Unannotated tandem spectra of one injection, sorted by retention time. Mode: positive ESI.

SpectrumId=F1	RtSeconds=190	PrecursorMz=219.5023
209.887(29)
201.959(32)
201.066(100)
200.022(97)
190.923(48)
189.946(64)
161.095(43)
160.059(26)
159.114(75)
147.053(26)

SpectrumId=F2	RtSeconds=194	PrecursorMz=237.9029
221.128(16)
220.136(100)
219.030(52)
218.122(79)
208.849(12)
208.137(11)
204.058(26)
202.167(49)
194.988(13)
192.978(14)
192.105(16)
190.999(34)
190.061(14)
176.042(40)
158.066(14)
150.053(11)
145.166(15)
121.152(16)

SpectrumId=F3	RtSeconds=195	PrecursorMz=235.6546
219.004(51)
217.063(58)
215.968(17)
206.860(23)
203.048(63)
193.086(29)
191.128(100)
189.904(76)
189.076(90)
185.075(34)
179.034(23)
176.037(55)
175.087(90)
162.088(17)
159.064(56)
157.041(43)
147.062(22)
131.048(28)

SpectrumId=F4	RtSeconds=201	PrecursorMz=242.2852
233.055(8)
230.022(5)
224.174(100)
223.136(26)
222.212(4)
222.081(23)
213.990(3)
204.866(3)
197.135(3)
188.991(4)
153.022(4)
127.100(8)
109.135(31)

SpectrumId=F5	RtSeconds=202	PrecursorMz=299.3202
289.053(16)
287.080(12)
286.068(12)
281.965(16)
281.053(54)
280.086(100)
279.166(47)
276.023(14)
262.072(14)
241.096(44)
225.061(45)
213.032(65)
201.038(12)
187.008(28)
185.965(31)
167.110(15)
165.026(13)
109.103(12)

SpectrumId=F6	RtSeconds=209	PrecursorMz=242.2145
236.078(4)
224.170(75)
223.100(36)
222.149(100)
218.075(5)
213.022(3)
206.176(8)
205.177(5)
204.108(12)
198.949(4)
184.997(3)
174.053(3)
170.111(3)
166.871(3)
143.125(3)
127.159(3)
110.137(8)
109.151(16)

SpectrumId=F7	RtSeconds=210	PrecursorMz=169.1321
159.928(95)
150.959(52)
143.930(45)
125.927(100)

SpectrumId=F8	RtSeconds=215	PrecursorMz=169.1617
150.948(69)
150.020(58)
149.178(30)
143.053(35)
135.107(29)
126.963(32)
125.971(100)

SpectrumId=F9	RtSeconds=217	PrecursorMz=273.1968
270.840(17)
263.009(14)
256.091(69)
255.080(100)
254.083(51)
252.950(16)
247.751(13)
243.049(12)
239.175(13)
228.074(17)
227.019(13)
211.083(25)
208.147(12)
197.132(13)
181.136(13)
161.117(12)
144.079(53)
105.099(12)

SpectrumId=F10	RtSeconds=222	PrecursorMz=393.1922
377.147(15)
376.162(18)
375.111(54)
374.188(47)
373.072(47)
358.866(13)
349.138(23)
347.225(14)
325.336(14)
279.108(14)
269.140(30)
268.172(28)
265.113(20)
248.075(22)
247.106(100)
224.129(17)
157.102(29)
148.993(27)

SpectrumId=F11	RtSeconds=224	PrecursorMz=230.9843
226.897(25)
219.104(28)
218.890(100)
215.116(20)
214.196(24)
213.036(46)
211.828(30)
210.965(81)
205.898(22)
203.055(52)
187.977(53)
184.991(56)
184.180(26)
182.968(31)
181.065(95)
154.997(40)
141.020(69)
116.096(76)

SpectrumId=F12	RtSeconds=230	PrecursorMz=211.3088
194.959(10)
194.164(33)
193.155(34)
190.979(26)
188.054(19)
183.154(100)
182.089(11)
180.951(15)
169.090(13)
167.197(36)
164.054(14)
163.076(12)
155.162(63)
150.070(19)
138.143(36)
106.990(16)

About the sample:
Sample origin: Fungi
Mass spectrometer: amaZon X
Study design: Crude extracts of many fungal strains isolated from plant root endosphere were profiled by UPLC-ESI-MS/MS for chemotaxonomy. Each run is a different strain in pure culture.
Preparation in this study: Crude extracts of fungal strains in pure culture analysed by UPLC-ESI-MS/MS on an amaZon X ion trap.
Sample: method: UPLC-ESI-MS/MS, amaZon X; setting: root endosphere isolate; material: crude extract of pure fungal culture
Data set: Metabolomics-based chemotaxonomy of root endophytic fungi - UPLC-ESI-MS/MS dataset
MassIVE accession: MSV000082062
